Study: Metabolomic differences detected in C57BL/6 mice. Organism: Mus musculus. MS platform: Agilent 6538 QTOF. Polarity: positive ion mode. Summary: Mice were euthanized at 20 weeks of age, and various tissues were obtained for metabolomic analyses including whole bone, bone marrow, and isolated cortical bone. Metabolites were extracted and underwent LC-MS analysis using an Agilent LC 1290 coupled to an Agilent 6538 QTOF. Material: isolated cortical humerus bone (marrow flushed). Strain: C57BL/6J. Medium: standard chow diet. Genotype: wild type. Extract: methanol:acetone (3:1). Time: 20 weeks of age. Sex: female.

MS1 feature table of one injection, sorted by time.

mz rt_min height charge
672.771 22.61 1.2e3 -
217.923 22.61 1.2e3 -
198.993 22.61 1.1e3 -
213.144 22.64 2.6e3 -
421.896 22.64 1.9e3 -
214.248 22.64 1.5e3 -
990.782 22.64 1.3e3 -
640.821 22.64 1.2e3 -
133.956 22.66 3.0e3 -
913.777 22.66 2.1e3 -
228.954 22.66 1.3e3 -
920.733 22.66 1.2e3 -
861.760 22.66 1.2e3 -
972.744 22.66 1.1e3 -
165.135 22.68 1.9e3 -
240.230 22.68 1.9e3 -
726.811 22.68 1.4e3 -
656.792 22.68 1.4e3 -
847.788 22.68 1.3e3 -
464.900 22.68 1.3e3 -
997.741 22.68 1.2e3 -
305.154 22.70 6.2e3 -
394.876 22.70 2.1e3 -
298.971 22.70 1.8e3 -
163.130 22.70 1.7e3 -
1013.708 22.70 1.3e3 -
128.952 22.70 1.2e3 -
946.715 22.70 1.1e3 -
1080.690 22.70 1.1e3 -
550.620 22.73 4.8e3 -
530.847 22.73 3.0e3 -
724.778 22.73 1.9e3 -
148.932 22.73 1.5e3 -
387.229 22.73 1.1e3 -
641.825 22.75 2.5e3 -
298.340 22.75 2.1e3 -
505.852 22.75 2.0e3 -
810.739 22.75 1.5e3 -
286.900 22.75 1.3e3 -
1107.701 22.75 1.3e3 -
